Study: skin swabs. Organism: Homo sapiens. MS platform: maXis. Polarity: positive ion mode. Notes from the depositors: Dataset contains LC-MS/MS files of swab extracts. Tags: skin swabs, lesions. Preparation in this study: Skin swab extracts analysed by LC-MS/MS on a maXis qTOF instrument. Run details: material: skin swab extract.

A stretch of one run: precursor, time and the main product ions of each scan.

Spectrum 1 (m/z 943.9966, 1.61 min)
STRONG (40-100%):
943.9949
MEDIUM (10-40%):
234.0505 376.9635 392.9799 518.0266 557.9374 695.8975 730.8323 751.0722
WEAK (0-10%):
657.2199

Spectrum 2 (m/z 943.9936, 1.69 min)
STRONG (40-100%):
943.9949
MEDIUM (10-40%):
195.0617 382.1364 433.2121 456.8857 500.8140 728.2399 738.8872 877.9609 909.9396

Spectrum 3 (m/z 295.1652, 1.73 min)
STRONG (40-100%):
86.0924 134.0926 295.1640
MEDIUM (10-40%):
177.0988 182.0874 188.1216 206.1388 211.0815 247.1040 293.1116

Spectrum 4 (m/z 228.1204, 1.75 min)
STRONG (40-100%):
228.1173
MEDIUM (10-40%):
116.0715 118.0786 125.0902 145.9277 151.0703 184.0408 191.9269
WEAK (0-10%):
191.1102

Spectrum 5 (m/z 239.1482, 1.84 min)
STRONG (40-100%):
89.0576 133.0833 239.1485
MEDIUM (10-40%):
151.0925 195.1260
WEAK (0-10%):
107.0828 121.0472 129.1007 130.0820 179.1135

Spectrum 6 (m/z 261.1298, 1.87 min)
STRONG (40-100%):
261.1294
WEAK (0-10%):
123.0528 144.1017 154.9247 172.1007 175.1151 181.1563 188.0716 243.1289 244.1264

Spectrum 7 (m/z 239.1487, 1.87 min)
STRONG (40-100%):
108.9736 133.0829
MEDIUM (10-40%):
89.0581 177.1089 205.1237 221.0314

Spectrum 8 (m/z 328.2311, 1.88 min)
STRONG (40-100%):
116.0746 182.1278 249.0888 249.1365 283.1703 313.1515 326.1411 328.2345
MEDIUM (10-40%):
98.9828 134.0397

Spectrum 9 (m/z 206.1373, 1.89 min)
STRONG (40-100%):
206.1338
MEDIUM (10-40%):
76.0711 102.0526 134.8833 164.0443 170.1144 187.1102
WEAK (0-10%):
146.0703 188.0664 189.1204

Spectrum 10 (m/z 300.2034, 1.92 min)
STRONG (40-100%):
283.1722
MEDIUM (10-40%):
133.0815 284.1721
WEAK (0-10%):
177.1116 199.1738 239.1488 245.8555 266.1157 282.1483 283.2354

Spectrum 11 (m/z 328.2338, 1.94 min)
STRONG (40-100%):
283.1729 328.2327
MEDIUM (10-40%):
133.0824 293.1133
WEAK (0-10%):
160.0931 173.1197 197.1351 226.1232 284.1742 304.0568

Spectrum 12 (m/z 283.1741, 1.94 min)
STRONG (40-100%):
133.0843
MEDIUM (10-40%):
89.0538 163.0506 169.1903 177.1077 177.1346 195.1142 221.1178 224.0830 266.1583

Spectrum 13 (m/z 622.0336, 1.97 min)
STRONG (40-100%):
622.0306
MEDIUM (10-40%):
475.9962
WEAK (0-10%):
144.0565 144.0784 190.0620 217.1014 273.0886 383.0161 514.2787 553.2140

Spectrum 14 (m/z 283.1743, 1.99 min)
STRONG (40-100%):
283.1743
MEDIUM (10-40%):
111.0745 133.0853 153.1019 177.1020 189.0191 195.1245 219.0960 239.1431 255.0527

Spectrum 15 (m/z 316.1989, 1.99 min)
STRONG (40-100%):
87.0398 263.1497 264.1590
MEDIUM (10-40%):
112.0845 116.0610 133.0960 176.0875 239.0824 281.1573 314.1773

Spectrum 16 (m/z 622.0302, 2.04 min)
STRONG (40-100%):
622.0266
MEDIUM (10-40%):
456.0013 540.0436
WEAK (0-10%):
217.0687 331.9523 413.9992 479.2201 495.7746 541.0186 558.0112

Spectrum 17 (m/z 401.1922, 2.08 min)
STRONG (40-100%):
212.0869
MEDIUM (10-40%):
143.1132 160.0582 160.0932 189.1269 214.0926 237.1351 253.1053 326.2193 354.2077

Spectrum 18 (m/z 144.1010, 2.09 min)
STRONG (40-100%):
144.0994
MEDIUM (10-40%):
102.9662 125.0581
WEAK (0-10%):
79.0469 122.0189

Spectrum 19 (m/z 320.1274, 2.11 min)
STRONG (40-100%):
320.1310
MEDIUM (10-40%):
112.0142 171.0988 187.8869 188.0724 205.0908 284.1156 303.1432 318.1573 318.2103

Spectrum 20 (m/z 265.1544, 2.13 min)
STRONG (40-100%):
120.0752 166.0828
MEDIUM (10-40%):
136.0766 157.1002 163.1179 166.1077 178.0518 188.8489 237.0841 241.0198

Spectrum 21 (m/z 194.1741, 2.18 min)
STRONG (40-100%):
194.1760
MEDIUM (10-40%):
133.0832 135.0369 166.0436 166.0572

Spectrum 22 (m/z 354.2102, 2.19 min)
STRONG (40-100%):
310.1826
MEDIUM (10-40%):
89.0577 158.0443 160.0642 160.0937 248.1466 249.1380 292.1828 335.1375 337.1372

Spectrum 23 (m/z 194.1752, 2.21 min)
STRONG (40-100%):
124.9776 136.1153 177.0301 186.1068

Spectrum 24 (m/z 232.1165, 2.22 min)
STRONG (40-100%):
214.1039
MEDIUM (10-40%):
186.1098 232.1158
WEAK (0-10%):
139.0775 157.0880 168.1014 175.1018 181.9639 196.0943 215.1113

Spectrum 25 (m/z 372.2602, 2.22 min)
STRONG (40-100%):
327.2009 372.2591
MEDIUM (10-40%):
133.0838 160.0949 221.1289 328.2018 336.2051 354.2085 355.2143 357.2060

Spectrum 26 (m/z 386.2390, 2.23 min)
STRONG (40-100%):
386.2337
MEDIUM (10-40%):
185.1710 201.1363 215.1012 267.1025 305.1573 323.1595 341.1794 342.1738 368.2004

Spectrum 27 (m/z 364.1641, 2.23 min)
STRONG (40-100%):
95.0845 127.1181 132.0794 156.1356 166.0526 199.0739 228.1169 299.1016 305.1573 321.2033

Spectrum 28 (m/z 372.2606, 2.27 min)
STRONG (40-100%):
327.1986 372.2567
MEDIUM (10-40%):
328.2000 354.2112
WEAK (0-10%):
89.0577 177.1081 299.1533 319.1205 324.1420 327.0551

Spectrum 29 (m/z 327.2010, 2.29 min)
STRONG (40-100%):
133.0832 327.2007
MEDIUM (10-40%):
89.0576 177.1094 283.1732 285.2847
WEAK (0-10%):
86.0949 198.0985 239.1483 309.2087

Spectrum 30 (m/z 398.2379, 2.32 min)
STRONG (40-100%):
204.1209 248.1443 292.1727 354.2067
MEDIUM (10-40%):
131.0669 220.1554 250.1682 264.1778 335.1392 393.1128

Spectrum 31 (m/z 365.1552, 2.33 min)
STRONG (40-100%):
363.1635
MEDIUM (10-40%):
106.0527 305.1577
WEAK (0-10%):
137.0956 259.1696 262.1712 273.0745 328.1956 346.1398 363.2271

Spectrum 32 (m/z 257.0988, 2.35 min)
STRONG (40-100%):
257.0957
MEDIUM (10-40%):
239.0325 240.1271
WEAK (0-10%):
140.0783 212.0910 238.2163

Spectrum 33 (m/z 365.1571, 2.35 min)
STRONG (40-100%):
363.1625
MEDIUM (10-40%):
365.1598
WEAK (0-10%):
91.0522 120.0769 154.0940 185.1276 234.0810 253.0965 305.1550 306.1612

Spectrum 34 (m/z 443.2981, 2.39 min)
STRONG (40-100%):
398.2377
MEDIUM (10-40%):
160.0974 204.1249 248.1520 399.2458
WEAK (0-10%):
173.0854 292.1734 380.2253 401.2499 441.4900

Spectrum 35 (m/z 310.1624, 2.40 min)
STRONG (40-100%):
251.0909
MEDIUM (10-40%):
102.0910 133.0879 176.0853 233.1765 251.1694 253.8632 265.1555 273.1509 283.1925

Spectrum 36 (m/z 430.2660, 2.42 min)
STRONG (40-100%):
174.1093 306.1867 412.2232 430.2617
MEDIUM (10-40%):
235.1130 237.1295 308.1998 385.2047 385.2239 428.2500

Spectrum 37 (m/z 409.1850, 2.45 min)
STRONG (40-100%):
407.1857 409.1830
WEAK (0-10%):
147.1106 175.0466 199.1860 218.1367 246.1192 253.1142 262.1592 295.1285

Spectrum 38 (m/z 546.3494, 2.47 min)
STRONG (40-100%):
546.3465
MEDIUM (10-40%):
121.0612 352.2245
WEAK (0-10%):
97.0638 147.0741 155.0487 165.0905 168.0614 209.1066 542.6500

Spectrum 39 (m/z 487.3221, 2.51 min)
STRONG (40-100%):
442.2657
MEDIUM (10-40%):
204.1162 248.1459 292.1755 414.2654 443.2674
WEAK (0-10%):
160.0939 336.1952 480.9422 481.9287

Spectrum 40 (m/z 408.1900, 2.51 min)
STRONG (40-100%):
120.0832 349.1795 408.1916
MEDIUM (10-40%):
145.0543 154.0762 192.1076 252.1121 345.1527 350.1825 406.2672

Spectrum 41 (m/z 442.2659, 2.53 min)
STRONG (40-100%):
129.1032 204.1307 220.1541 248.1493 264.1794 292.1811 422.0105 425.2917 440.0314
MEDIUM (10-40%):
246.1351

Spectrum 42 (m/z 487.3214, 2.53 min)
STRONG (40-100%):
248.1478 292.1724 442.2605 472.2747
MEDIUM (10-40%):
129.1015 189.0837 204.1191 264.1778 327.1955 336.1877

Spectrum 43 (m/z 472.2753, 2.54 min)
STRONG (40-100%):
174.1085 456.2732
MEDIUM (10-40%):
218.1335 371.4406 394.2445 429.2333 455.2548 457.2654 470.2503 472.2817

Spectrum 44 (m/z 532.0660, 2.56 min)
STRONG (40-100%):
486.2918
MEDIUM (10-40%):
129.0995 160.0946 204.1237 240.1327 343.1524 487.2249 532.0593
WEAK (0-10%):
123.0812 187.0700

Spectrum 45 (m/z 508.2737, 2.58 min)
STRONG (40-100%):
508.2735
WEAK (0-10%):
133.0846 145.0878 228.1200 381.2234 488.2834 489.2956 490.2960 505.7575 506.3111

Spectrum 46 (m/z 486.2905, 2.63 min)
STRONG (40-100%):
486.2894
MEDIUM (10-40%):
204.1213 248.1492 249.1510 281.1338 292.1705 336.2027
WEAK (0-10%):
302.0914 308.2055 458.3062

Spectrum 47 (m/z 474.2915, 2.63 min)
STRONG (40-100%):
268.1141 474.2878
MEDIUM (10-40%):
228.1207 269.1195 271.1172 429.2269
WEAK (0-10%):
294.1768 416.2607 450.2776 472.2686

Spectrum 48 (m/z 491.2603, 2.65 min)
STRONG (40-100%):
228.1219 246.1310
MEDIUM (10-40%):
171.0960 182.1132 200.1286 204.1227 247.1336 290.0989 489.2809
WEAK (0-10%):
229.1254

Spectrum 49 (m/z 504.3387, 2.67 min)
STRONG (40-100%):
504.3367
MEDIUM (10-40%):
459.2793
WEAK (0-10%):
89.0577 133.0834 177.1126 332.2276 460.2805 486.2877 487.2989 501.2361

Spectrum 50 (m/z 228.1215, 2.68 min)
STRONG (40-100%):
125.0935 228.1178
MEDIUM (10-40%):
171.1053 186.9500 200.1231

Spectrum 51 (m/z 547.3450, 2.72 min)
STRONG (40-100%):
530.3135
MEDIUM (10-40%):
248.1455 292.1732 336.1987 380.2237 531.3173
WEAK (0-10%):
204.1173 308.2047 502.3055 532.3239

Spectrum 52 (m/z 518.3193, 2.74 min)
STRONG (40-100%):
518.3168
MEDIUM (10-40%):
264.1411 463.8780 499.2671 500.2995 501.3002
WEAK (0-10%):
83.0607 129.0509 396.2165 473.2681

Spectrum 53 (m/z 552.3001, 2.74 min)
STRONG (40-100%):
552.2952
MEDIUM (10-40%):
89.0549 127.1489 141.1366 170.0620 173.0735 210.0342 256.1737 415.7238 500.2677

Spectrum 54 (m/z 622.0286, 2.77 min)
STRONG (40-100%):
622.0310
MEDIUM (10-40%):
160.0976 336.1955 380.2205 574.3397 575.3466
WEAK (0-10%):
391.9630 393.9766 539.9976 576.3558

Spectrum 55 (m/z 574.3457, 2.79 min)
STRONG (40-100%):
292.1727 336.2005 574.3423
MEDIUM (10-40%):
204.1177 248.1485 308.2010 380.2275 424.2524
WEAK (0-10%):
468.2783 556.3422

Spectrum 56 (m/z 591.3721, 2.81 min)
STRONG (40-100%):
574.3396
MEDIUM (10-40%):
248.1467 292.1717 336.1974 380.2289 424.2551 575.3441
WEAK (0-10%):
337.1975 574.4070 576.3488

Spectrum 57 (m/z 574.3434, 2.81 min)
STRONG (40-100%):
336.1981 574.3376
MEDIUM (10-40%):
292.1859 380.2199 424.2473
WEAK (0-10%):
144.0639 249.1469 337.1571 338.1438 394.2021

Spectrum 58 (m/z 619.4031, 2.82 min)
STRONG (40-100%):
331.9537 380.2262 574.3475
MEDIUM (10-40%):
171.1657 260.0912 283.0822 336.1905 470.3159 531.2672 617.7073

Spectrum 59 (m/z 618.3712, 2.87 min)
STRONG (40-100%):
618.3670
MEDIUM (10-40%):
248.1522 292.1738 336.2011 380.2238 424.2506
WEAK (0-10%):
205.1211 425.2550 468.2786 602.3494

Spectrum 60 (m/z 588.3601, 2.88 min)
STRONG (40-100%):
262.1677 306.1927 350.2118 394.2487 547.3251 574.3421 585.2942 586.2911 588.3532
MEDIUM (10-40%):
351.2177

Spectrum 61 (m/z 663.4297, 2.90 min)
STRONG (40-100%):
133.0908 176.1345 233.1073 397.2336 419.2180 510.7124 603.3226 618.3631 619.3743 639.9650

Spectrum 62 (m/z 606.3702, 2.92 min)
STRONG (40-100%):
133.0849 177.1138 591.3667 606.3660
MEDIUM (10-40%):
129.1019 350.2173 588.3421 588.3639 592.3725 604.2977

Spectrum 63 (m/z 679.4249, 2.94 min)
STRONG (40-100%):
662.3917
MEDIUM (10-40%):
248.1475 292.1734 336.1974 380.2257 424.2560 468.2755 632.3797 634.4017 663.3998

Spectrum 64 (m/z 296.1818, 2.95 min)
STRONG (40-100%):
89.0568 133.0857 177.1103
MEDIUM (10-40%):
155.1017
WEAK (0-10%):
91.0651 121.0575 124.0793 178.1129 192.1023 265.1372

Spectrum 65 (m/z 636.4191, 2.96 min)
STRONG (40-100%):
636.4148
WEAK (0-10%):
133.0831 175.0981 177.1113 231.1459 309.1899 591.3572 592.3650 618.3670 633.1531

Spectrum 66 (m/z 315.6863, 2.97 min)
STRONG (40-100%):
110.0729 111.0405 123.0797 133.0874 177.1144 197.1170 207.0524 221.1345 268.1180 277.0937

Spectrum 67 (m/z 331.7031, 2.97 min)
STRONG (40-100%):
119.0819 145.0818 194.1377 248.1400 250.1809 256.1507 267.1415 313.1580 330.1760
MEDIUM (10-40%):
228.1263

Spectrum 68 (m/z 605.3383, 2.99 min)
STRONG (40-100%):
133.0820 605.3374
MEDIUM (10-40%):
89.0526 103.0355 131.0683 168.8659 304.1647 474.2536 510.1622 574.7112

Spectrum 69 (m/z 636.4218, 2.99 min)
STRONG (40-100%):
86.0924 104.0387 133.0837 177.1086 297.1609 363.0874 381.2197 627.2418 634.5449 634.8519

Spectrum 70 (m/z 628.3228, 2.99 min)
STRONG (40-100%):
569.3117 628.3237
MEDIUM (10-40%):
115.0513 293.1687 548.2977 561.7747 562.2711 570.3112 572.3364
WEAK (0-10%):
279.0894

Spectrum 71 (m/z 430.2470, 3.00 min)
STRONG (40-100%):
430.2421
MEDIUM (10-40%):
176.1017 195.1238 198.1057 216.1301 217.1251 228.1143 282.0488 346.1573 412.1049

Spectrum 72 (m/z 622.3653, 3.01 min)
STRONG (40-100%):
622.3592
MEDIUM (10-40%):
123.0757 167.9440 191.0923 289.9458 369.2162 539.9975 605.3361 606.3373 620.4002

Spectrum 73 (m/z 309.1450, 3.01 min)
STRONG (40-100%):
309.1447
MEDIUM (10-40%):
127.1491 139.0502
WEAK (0-10%):
101.0574 184.0984 187.1069 220.0501 225.0166 241.0270 291.1845

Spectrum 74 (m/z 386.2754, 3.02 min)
STRONG (40-100%):
370.2332
MEDIUM (10-40%):
185.0858 186.1497 244.0996 253.1570 324.2216 327.2348 369.2434 371.2349
WEAK (0-10%):
142.0919

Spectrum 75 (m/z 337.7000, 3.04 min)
STRONG (40-100%):
89.0582 133.0859 166.0897
MEDIUM (10-40%):
89.1035 188.1012 210.1157 221.1336 290.9842 307.1726 329.1894

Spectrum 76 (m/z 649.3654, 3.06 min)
STRONG (40-100%):
148.0919 191.0870 353.2213 580.7408 620.3652 649.3564
MEDIUM (10-40%):
103.0382 269.1324 602.3642 647.4071

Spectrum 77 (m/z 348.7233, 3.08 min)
STRONG (40-100%):
89.0582 133.0829 177.1117 340.2079
MEDIUM (10-40%):
155.0956 199.1213 221.1338 243.1455 289.0926 327.2005

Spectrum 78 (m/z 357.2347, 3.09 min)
STRONG (40-100%):
89.0598 133.0860 340.2045
MEDIUM (10-40%):
117.0842 199.1781 210.1134 221.1399 267.1666 284.1293 318.6941

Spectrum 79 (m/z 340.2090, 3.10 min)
STRONG (40-100%):
89.0582 133.0847
MEDIUM (10-40%):
177.1099 178.1177 239.1542 338.2217
WEAK (0-10%):
76.0370 175.0943 221.1394 250.1298

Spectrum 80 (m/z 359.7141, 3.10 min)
STRONG (40-100%):
89.0584 133.0837 177.1095 210.1161 340.2105 351.2079
MEDIUM (10-40%):
90.0634 188.1040 189.1053 254.1420

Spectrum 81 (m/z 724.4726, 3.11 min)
STRONG (40-100%):
724.4663
MEDIUM (10-40%):
133.0850 167.0805 240.1254 422.2582 623.9504 674.6029 680.4040
WEAK (0-10%):
246.1309 637.3859

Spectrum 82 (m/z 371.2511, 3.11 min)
STRONG (40-100%):
369.1766
MEDIUM (10-40%):
129.0561 209.0477 222.1575 227.0523 245.0717 250.1108 307.1978 308.0797 369.6789

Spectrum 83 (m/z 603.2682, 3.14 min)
STRONG (40-100%):
415.1608
MEDIUM (10-40%):
227.0565 245.0674 416.1668 456.1887
WEAK (0-10%):
209.0438 263.0838 286.0934 417.1705 433.1759

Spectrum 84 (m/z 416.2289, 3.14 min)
STRONG (40-100%):
228.1207
MEDIUM (10-40%):
229.1232 357.1298
WEAK (0-10%):
209.0456 226.0958 227.0584 251.0896 290.1635 336.2051 409.2301

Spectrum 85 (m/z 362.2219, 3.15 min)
STRONG (40-100%):
89.0584 133.0856 177.1097
MEDIUM (10-40%):
87.0410 102.0664 124.1433 130.0834 193.0476 221.1358 343.1505

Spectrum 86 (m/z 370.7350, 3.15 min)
STRONG (40-100%):
133.0848 177.1104
MEDIUM (10-40%):
89.0610 155.0988 221.1366 243.1463 265.1626 353.2152 362.7201 369.1984

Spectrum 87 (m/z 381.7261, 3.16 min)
STRONG (40-100%):
89.0575 133.0841 221.1373 373.2151 373.7088
MEDIUM (10-40%):
166.0898 177.1108 210.1253 233.0675 266.1741

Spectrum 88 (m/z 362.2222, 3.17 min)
STRONG (40-100%):
326.2283
MEDIUM (10-40%):
89.0574 95.0857 155.1030 215.1872 233.1914 251.1990 308.2189 327.2331 360.2435

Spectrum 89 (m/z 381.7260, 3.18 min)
STRONG (40-100%):
136.0848 137.0805 147.0625 164.0256 177.1081 261.1267 272.1639 337.2164 362.7198 373.2099

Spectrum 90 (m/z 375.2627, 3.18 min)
STRONG (40-100%):
103.0354 141.0911 198.0853 223.1559 227.1063 250.1579 324.1793 373.1854
MEDIUM (10-40%):
265.1638 294.1821

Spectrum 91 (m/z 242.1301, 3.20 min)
STRONG (40-100%):
168.0555 242.1268
MEDIUM (10-40%):
186.0701
WEAK (0-10%):
103.0748 135.1179 145.1203 165.0922 169.0577 187.0660 201.1792

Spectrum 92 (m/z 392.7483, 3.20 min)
STRONG (40-100%):
89.0589 133.0830 177.1112 221.1380
MEDIUM (10-40%):
155.0949 166.0887 199.1178 384.2336 384.7356 391.1987

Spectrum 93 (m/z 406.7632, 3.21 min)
STRONG (40-100%):
89.0568 133.0866 177.1096 405.2420
MEDIUM (10-40%):
90.0615 131.0682 144.0761 166.0830 217.1028 395.7201

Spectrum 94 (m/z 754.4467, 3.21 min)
STRONG (40-100%):
308.0418 694.0195 751.7448 754.4410
MEDIUM (10-40%):
102.0657 148.0718 352.1985 475.2041 667.3337 752.3950

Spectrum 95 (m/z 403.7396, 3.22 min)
STRONG (40-100%):
89.0576 131.0671 133.0856 175.0968 232.1256 395.2223
MEDIUM (10-40%):
147.0619 234.0951 254.1377 397.2580

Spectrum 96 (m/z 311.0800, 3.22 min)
STRONG (40-100%):
218.0173 291.1320 292.1396 311.0784
MEDIUM (10-40%):
170.0549 265.1452 275.1310 293.1366 309.1343 309.1624

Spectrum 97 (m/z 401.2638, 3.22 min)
STRONG (40-100%):
89.0585 103.0387 133.0886 177.1145 265.1686 383.2671 392.7410
MEDIUM (10-40%):
161.1154 195.0944 267.1801

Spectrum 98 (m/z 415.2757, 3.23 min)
STRONG (40-100%):
89.0576 103.0391 133.0815 397.2372 413.2040 413.2318 413.7093
MEDIUM (10-40%):
129.1024 247.1432 303.1483

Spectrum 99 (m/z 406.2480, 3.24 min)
STRONG (40-100%):
89.0575 133.0834 177.1103 193.0486
MEDIUM (10-40%):
155.0964 194.0540 199.1223 221.1341 237.0722 387.1584

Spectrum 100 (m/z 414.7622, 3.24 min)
STRONG (40-100%):
89.0574 133.0829 177.1099
MEDIUM (10-40%):
175.0902 199.1230 221.1347 243.1454 406.2487 406.7496 413.2024
